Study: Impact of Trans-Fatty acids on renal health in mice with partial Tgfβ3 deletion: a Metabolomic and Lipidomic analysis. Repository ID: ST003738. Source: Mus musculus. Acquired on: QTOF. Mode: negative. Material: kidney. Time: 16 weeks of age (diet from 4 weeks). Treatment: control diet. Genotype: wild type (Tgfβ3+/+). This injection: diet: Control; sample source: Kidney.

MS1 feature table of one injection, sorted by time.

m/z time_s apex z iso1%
234.888 2008 1.2e3 - -
660.809 2008 1.2e3 - -
672.779 2008 1.1e3 - -
606.792 2008 1.0e3 - -
276.896 2009 4.0e3 - -
131.951 2009 3.9e3 - -
177.957 2009 3.9e3 - -
178.950 2009 2.7e3 - -
318.891 2009 2.4e3 - -
470.818 2009 2.4e3 - -
534.805 2009 2.4e3 - -
334.866 2009 2.3e3 - -
308.906 2009 2.3e3 - -
452.845 2009 2.1e3 - -
70.999 2009 1.8e3 - -
219.952 2009 1.8e3 - -
433.823 2009 1.7e3 - -
600.776 2009 1.7e3 - -
616.754 2009 1.7e3 - -
465.822 2009 1.7e3 - -
668.765 2009 1.6e3 - -
666.767 2009 1.5e3 - -
586.815 2009 1.5e3 - -
372.899 2009 1.4e3 - -
732.746 2009 1.4e3 - -
538.804 2009 1.4e3 - -
619.773 2009 1.1e3 - -
493.853 2009 1.1e3 - -
450.844 2010 4.2e3 - -
136.863 2010 3.9e3 - -
434.870 2010 3.5e3 - -
232.892 2010 3.1e3 - -
596.780 2010 2.7e3 - -
86.976 2010 2.4e3 - -
294.884 2010 2.3e3 - -
612.757 2010 2.3e3 1 45
598.778 2010 2.2e3 - -
278.907 2010 1.8e3 - -
88.934 2010 1.8e3 - -
518.829 2010 1.5e3 - -
390.905 2010 1.4e3 - -
748.718 2010 1.3e3 - -
548.799 2010 1.3e3 - -
330.886 2010 1.3e3 - -
418.894 2010 1.2e3 - -
750.719 2010 1.2e3 - -
629.795 2010 1.2e3 - -
449.845 2010 1.2e3 - -
214.923 2010 1.2e3 - -
502.852 2010 1.2e3 - -
584.800 2010 1.2e3 - -
328.833 2010 1.0e3 - -
138.907 2011 4.1e3 - -
310.859 2011 3.6e3 - -
188.933 2011 3.2e3 - -
182.897 2011 3.1e3 - -
137.900 2011 2.6e3 - -
122.931 2011 2.5e3 - -
435.815 2011 2.4e3 - -
567.774 2011 2.4e3 - -
480.811 2011 2.3e3 - -
511.828 2011 2.1e3 - -
312.856 2011 2.1e3 - -
211.919 2011 2.1e3 - -
150.962 2011 2.0e3 - -
118.980 2011 1.9e3 - -
118.897 2011 1.9e3 - -
423.836 2011 1.7e3 - -
505.801 2011 1.6e3 - -
347.820 2011 1.6e3 - -
569.772 2011 1.6e3 - -
523.778 2011 1.4e3 - -
148.952 2011 1.4e3 - -
525.806 2011 1.4e3 - -
56.964 2011 1.3e3 - -
507.833 2011 1.3e3 - -
610.765 2011 1.2e3 - -
194.951 2011 1.1e3 - -
90.924 2011 1.1e3 - -
263.866 2012 4.4e3 - -
453.788 2012 4.0e3 - -
172.868 2012 3.6e3 - -
164.928 2012 3.2e3 - -
482.809 2012 3.2e3 - -
305.863 2012 3.0e3 - -
215.867 2012 2.8e3 - -
158.939 2012 2.7e3 - -
188.947 2012 2.7e3 - -
366.905 2012 2.6e3 - -
583.750 2012 2.5e3 - -
275.905 2012 2.4e3 - -
303.862 2012 2.4e3 - -
420.843 2012 2.4e3 - -
455.798 2012 2.2e3 - -
213.917 2012 2.0e3 - -
421.837 2012 2.0e3 - -
248.963 2012 2.0e3 - -
353.858 2012 1.9e3 - -
478.817 2012 1.9e3 - -
521.774 2012 1.9e3 - -
204.893 2012 1.8e3 - -
171.876 2012 1.7e3 - -
293.878 2012 1.7e3 - -
258.985 2012 1.7e3 - -
162.933 2012 1.6e3 - -
274.863 2012 1.6e3 - -
651.739 2012 1.6e3 - -
420.791 2012 1.6e3 - -
451.805 2012 1.5e3 - -
635.759 2012 1.5e3 - -
551.795 2012 1.5e3 - -
628.745 2012 1.5e3 - -
219.964 2012 1.4e3 - -
456.795 2012 1.4e3 - -
306.861 2012 1.4e3 - -
653.735 2012 1.3e3 - -
489.826 2012 1.3e3 - -
874.940 2012 1.3e3 - -
422.972 2012 1.3e3 - -
166.923 2012 1.3e3 - -
322.977 2012 1.2e3 - -
87.925 2012 1.2e3 - -
428.978 2012 1.2e3 - -
304.868 2012 1.1e3 - -
436.817 2012 1.1e3 - -
938.932 2012 1.1e3 - -
597.737 2012 1.0e3 - -
328.982 2013 3.8e3 - -
207.919 2013 3.4e3 - -
172.991 2013 2.9e3 - -
378.981 2013 2.7e3 - -
248.884 2013 2.6e3 - -
92.903 2013 2.6e3 - -
201.895 2013 1.9e3 - -
296.991 2013 1.7e3 - -
68.996 2013 1.7e3 - -
208.983 2013 1.6e3 - -
368.052 2013 1.5e3 - -
372.974 2013 1.4e3 - -
344.979 2013 1.2e3 - -
556.740 2013 1.2e3 - -
353.202 2014 3.6e3 - -
168.990 2014 3.2e3 - -
146.869 2014 2.5e3 - -
203.890 2014 2.4e3 - -
297.827 2014 2.3e3 - -
153.901 2014 2.1e3 - -
128.899 2014 2.1e3 - -
200.990 2014 2.1e3 - -
120.938 2014 2.0e3 - -
198.893 2014 1.8e3 - -
451.970 2014 1.7e3 - -
397.228 2014 1.6e3 - -
1019.957 2014 1.4e3 - -
299.825 2014 1.2e3 - -
888.937 2014 1.2e3 - -
120.899 2014 1.0e3 - -
207.835 2015 4.2e3 1 25
233.861 2015 4.0e3 1 23
297.153 2015 3.9e3 1 25
293.901 2015 3.5e3 - -
187.862 2015 3.4e3 - -
123.902 2015 3.2e3 - -
124.891 2015 3.1e3 - -
367.919 2015 3.1e3 - -
240.855 2015 3.0e3 - -
205.840 2015 2.9e3 - -
189.859 2015 2.5e3 - -
197.890 2015 2.1e3 - -
700.962 2015 2.0e3 - -
109.904 2015 1.9e3 - -
650.966 2015 1.8e3 - -
171.821 2015 1.6e3 - -
358.023 2015 1.6e3 - -
95.953 2015 1.6e3 - -
449.971 2015 1.5e3 - -
218.986 2015 1.4e3 - -
243.890 2015 1.4e3 - -
139.007 2015 1.4e3 - -
381.233 2015 1.2e3 - -
183.923 2016 4.0e3 - -
166.866 2016 3.7e3 - -
256.935 2016 3.4e3 - -
182.917 2016 3.0e3 - -
199.899 2016 3.0e3 - -
983.992 2016 2.8e3 - -
227.913 2016 2.7e3 - -
255.942 2016 2.7e3 - -
226.923 2016 2.4e3 - -
107.907 2016 2.4e3 - -
337.206 2016 2.3e3 - -
269.131 2016 1.6e3 - -
124.930 2016 1.1e3 - -
426.968 2017 2.9e3 - -
447.975 2017 2.1e3 - -
838.940 2017 1.5e3 - -
377.949 2017 1.5e3 - -
134.914 2017 1.2e3 - -
400.973 2018 1.5e3 - -
324.893 2018 1.4e3 - -
